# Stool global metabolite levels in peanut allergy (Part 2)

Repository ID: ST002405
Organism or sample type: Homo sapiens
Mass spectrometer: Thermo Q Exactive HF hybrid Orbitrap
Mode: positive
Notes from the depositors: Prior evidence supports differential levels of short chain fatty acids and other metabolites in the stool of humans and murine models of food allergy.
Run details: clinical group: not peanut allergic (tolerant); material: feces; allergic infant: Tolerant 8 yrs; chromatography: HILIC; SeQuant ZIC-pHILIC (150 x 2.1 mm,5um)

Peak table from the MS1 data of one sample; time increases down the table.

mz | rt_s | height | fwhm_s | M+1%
354.2843 | 597 | 1.4e5 | 15 | -
219.1331 | 598 | 7.7e5 | 15 | -
284.1726 | 598 | 7.7e5 | 14 | 18
230.1035 | 598 | 3.9e5 | 18 | -
166.0865 | 598 | 3.8e5 | 47 | -
291.1532 | 598 | 3.2e5 | 25 | -
180.0870 | 598 | 3.1e5 | 18 | -
375.2222 | 598 | 2.6e5 | 15 | -
171.1495 | 598 | 2.4e5 | 21 | -
147.1150 | 598 | 2.4e5 | 20 | -
152.1285 | 598 | 2.2e5 | 30 | -
233.1777 | 598 | 1.8e5 | 15 | -
374.2416 | 598 | 1.7e5 | 13 | -
146.5382 | 598 | 1.6e5 | 8 | -
204.1345 | 598 | 1.5e5 | 9 | -
240.1443 | 598 | 1.4e5 | 19 | -
146.1815 | 598 | 1.3e5 | 12 | -
220.1180 | 600 | 7.5e5 | 30 | 19
159.6526 | 600 | 5.6e5 | 6 | -
160.6163 | 600 | 5.1e5 | 6 | -
268.0932 | 600 | 4.7e5 | 11 | 10
166.0156 | 600 | 3.8e5 | 16 | -
230.1013 | 600 | 3.6e5 | 14 | -
101.0603 | 600 | 3.3e5 | 11 | -
307.1508 | 600 | 3.1e5 | 15 | -
308.1354 | 600 | 3.1e5 | 26 | -
139.0184 | 600 | 2.9e5 | 21 | -
213.0988 | 600 | 2.8e5 | 50 | -
102.0554 | 600 | 2.8e5 | 14 | -
190.0717 | 600 | 2.5e5 | 14 | -
328.1155 | 600 | 2.3e5 | 13 | -
261.1264 | 600 | 2.2e5 | 17 | -
244.0921 | 600 | 2.2e5 | 12 | -
74.0243 | 600 | 2.1e5 | 6 | -
87.0447 | 600 | 1.9e5 | 14 | -
234.0774 | 600 | 1.9e5 | 8 | -
158.1054 | 600 | 1.9e5 | 12 | -
188.0918 | 600 | 1.8e5 | 15 | -
294.1175 | 600 | 1.7e5 | 16 | -
272.1349 | 600 | 1.7e5 | 29 | -
375.1776 | 600 | 1.7e5 | 6 | -
103.1237 | 600 | 1.7e5 | 8 | -
299.1337 | 600 | 1.7e5 | 19 | -
145.6989 | 600 | 1.6e5 | 8 | -
344.1807 | 600 | 1.6e5 | 16 | -
146.1495 | 601 | 7.9e5 | 12 | -
288.1062 | 601 | 4.7e5 | 18 | -
331.0971 | 601 | 3.4e5 | 8 | -
275.1221 | 601 | 3.3e5 | 24 | -
347.2307 | 601 | 3.2e5 | 17 | -
328.1123 | 601 | 3.1e5 | 17 | -
160.1565 | 601 | 2.8e5 | 15 | -
176.6027 | 601 | 2.6e5 | 11 | -
263.1953 | 601 | 2.5e5 | 13 | -
234.1096 | 601 | 2.5e5 | 21 | -
161.1734 | 601 | 2.5e5 | 15 | -
218.1390 | 601 | 2.4e5 | 10 | -
275.0749 | 601 | 2.2e5 | 28 | -
203.0533 | 601 | 2.1e5 | 18 | -
225.1223 | 601 | 2.1e5 | 14 | -
160.1738 | 601 | 2.1e5 | 9 | -
141.0662 | 601 | 2.1e5 | 15 | -
167.0503 | 601 | 2.0e5 | 12 | -
243.0964 | 601 | 1.9e5 | 19 | -
343.1415 | 601 | 1.8e5 | 33 | -
240.1463 | 601 | 1.8e5 | 12 | -
233.0483 | 601 | 1.6e5 | 16 | -
324.1275 | 601 | 1.6e5 | 20 | -
146.0985 | 601 | 1.5e5 | 8 | -
160.1020 | 601 | 1.4e5 | 12 | -
166.0921 | 603 | 6.5e5 | 13 | -
147.0767 | 603 | 6.3e5 | 18 | -
167.0527 | 603 | 4.2e5 | 13 | -
291.1565 | 603 | 2.7e5 | 35 | -
160.2074 | 603 | 2.6e5 | 13 | -
277.1377 | 603 | 2.4e5 | 13 | -
331.1006 | 603 | 2.3e5 | 9 | -
243.0985 | 603 | 1.8e5 | 15 | -
112.0762 | 603 | 1.7e5 | 18 | -
318.1763 | 603 | 1.6e5 | 15 | -
296.1336 | 603 | 1.6e5 | 24 | -
236.1829 | 603 | 1.4e5 | 18 | -
75.0270 | 603 | 1.4e5 | 13 | -
299.1235 | 603 | 1.4e5 | 12 | -
202.2281 | 603 | 1.4e5 | 16 | -
146.1368 | 603 | 1.3e5 | 6 | -
160.0955 | 604 | 8.6e5 | 10 | -
219.1348 | 604 | 5.1e5 | 21 | -
135.1018 | 604 | 3.9e5 | 17 | -
270.1186 | 604 | 2.5e5 | 32 | -
268.0941 | 604 | 2.1e5 | 6 | -
74.0243 | 604 | 2.0e5 | 9 | -
159.6903 | 604 | 1.6e5 | 10 | -
197.0900 | 604 | 1.6e5 | 8 | -
160.1618 | 604 | 1.5e5 | 15 | -
160.1043 | 604 | 1.4e5 | 12 | -
222.0975 | 606 | 7.8e5 | 10 | -
176.1113 | 606 | 5.4e5 | 23 | -
164.0667 | 606 | 2.4e5 | 21 | -
277.1407 | 606 | 2.4e5 | 13 | -
341.1799 | 606 | 2.2e5 | 10 | -
208.1180 | 606 | 2.0e5 | 19 | -
294.1197 | 606 | 1.8e5 | 15 | -
176.6031 | 606 | 1.7e5 | 10 | -
370.1699 | 606 | 1.7e5 | 9 | -
90.0556 | 606 | 1.5e5 | 15 | -
213.0873 | 606 | 1.4e5 | 46 | -
347.0932 | 607 | 5.7e5 | 66 | 20
292.1403 | 607 | 3.7e5 | 11 | -
224.0927 | 607 | 3.2e5 | 22 | -
248.1226 | 607 | 2.9e5 | 12 | -
267.1329 | 607 | 2.7e5 | 19 | -
275.1891 | 607 | 2.4e5 | 15 | -
147.0226 | 607 | 2.3e5 | 9 | -
203.0520 | 607 | 2.3e5 | 19 | -
158.0929 | 607 | 2.3e5 | 17 | -
234.1080 | 607 | 2.0e5 | 31 | -
264.1062 | 607 | 2.0e5 | 18 | -
198.0979 | 607 | 1.8e5 | 10 | -
270.1198 | 607 | 1.7e5 | 32 | -
324.1175 | 607 | 1.5e5 | 12 | -
158.0819 | 607 | 1.5e5 | 23 | -
207.1416 | 607 | 1.4e5 | 12 | -
244.1167 | 607 | 1.3e5 | 12 | -
303.1535 | 607 | 1.3e5 | 13 | -
230.1147 | 607 | 1.3e5 | 15 | -
219.0970 | 609 | 5.7e5 | 16 | -
180.0871 | 609 | 3.6e5 | 9 | -
292.1371 | 609 | 2.9e5 | 14 | -
319.1526 | 609 | 2.8e5 | 16 | 20
248.1253 | 609 | 2.6e5 | 13 | -
247.1106 | 609 | 2.4e5 | 18 | -
137.5977 | 609 | 2.1e5 | 10 | -
352.1616 | 609 | 1.8e5 | 7 | -
338.1329 | 609 | 1.6e5 | 11 | -
286.1276 | 609 | 1.3e5 | 10 | -
194.1028 | 610 | 8.2e5 | 17 | -
219.0982 | 610 | 7.7e5 | 10 | -
224.0908 | 610 | 3.8e5 | 18 | -
319.1494 | 610 | 2.9e5 | 20 | 19
104.0902 | 610 | 2.0e5 | 14 | -
352.1581 | 610 | 1.5e5 | 10 | -
244.1193 | 610 | 1.5e5 | 14 | -
291.1168 | 610 | 1.5e5 | 43 | -
201.6265 | 610 | 1.4e5 | 14 | -
104.0525 | 610 | 1.3e5 | 9 | -
130.0867 | 611 | 6.0e5 | 26 | -
290.1249 | 611 | 1.4e5 | 35 | -
261.1068 | 613 | 2.5e5 | 15 | -
143.0820 | 613 | 2.4e5 | 15 | -
307.1517 | 613 | 2.2e5 | 11 | -
174.1129 | 613 | 2.0e5 | 31 | -
216.0857 | 613 | 1.9e5 | 13 | -
141.0663 | 613 | 1.9e5 | 20 | -
262.1298 | 613 | 1.8e5 | 15 | -
332.1947 | 613 | 1.7e5 | 16 | -
332.1909 | 613 | 1.6e5 | 15 | -
281.1480 | 613 | 1.6e5 | 16 | -
181.0612 | 613 | 1.4e5 | 15 | -
275.1334 | 613 | 1.4e5 | 26 | -
218.0479 | 614 | 4.0e5 | 11 | -
218.0491 | 614 | 3.7e5 | 12 | -
261.1095 | 614 | 1.9e5 | 24 | -
214.0700 | 614 | 1.6e5 | 11 | -
84.0451 | 614 | 1.6e5 | 14 | -
275.1363 | 614 | 1.6e5 | 22 | -
270.1072 | 614 | 1.5e5 | 27 | -
270.1097 | 614 | 1.5e5 | 16 | -
331.2068 | 614 | 1.4e5 | 16 | -
267.1354 | 616 | 1.9e5 | 21 | -
104.0517 | 616 | 1.8e5 | 12 | -
244.0827 | 617 | 2.0e5 | 16 | -
150.0765 | 618 | 7.5e5 | 25 | -
205.0906 | 618 | 6.9e5 | 11 | -
226.0697 | 618 | 5.3e5 | 13 | -
305.1328 | 618 | 5.2e5 | 25 | 13
135.0558 | 618 | 4.3e5 | 9 | -
220.1187 | 618 | 3.8e5 | 11 | -
315.1533 | 618 | 3.2e5 | 16 | -
274.0934 | 618 | 2.6e5 | 18 | -
274.0907 | 618 | 2.5e5 | 19 | -
227.1033 | 618 | 1.7e5 | 30 | -
305.1355 | 620 | 6.8e5 | 17 | 10
112.0399 | 620 | 5.7e5 | 13 | -
215.1021 | 620 | 2.9e5 | 16 | -
315.1566 | 620 | 2.8e5 | 17 | -
130.1595 | 620 | 2.2e5 | 26 | -
277.1211 | 620 | 2.2e5 | 17 | -
123.5947 | 620 | 2.0e5 | 12 | -
234.0981 | 620 | 1.9e5 | 37 | -
254.1221 | 620 | 1.7e5 | 20 | -
269.1113 | 620 | 1.6e5 | 13 | -
262.1383 | 620 | 1.5e5 | 20 | -
195.1132 | 620 | 1.3e5 | 10 | -
229.1195 | 621 | 2.5e5 | 13 | -
351.1317 | 621 | 1.5e5 | 14 | -
204.1427 | 622 | 5.4e5 | 15 | -
171.1131 | 622 | 3.9e5 | 69 | -
215.1036 | 622 | 3.2e5 | 16 | -
233.0622 | 622 | 2.5e5 | 6 | -
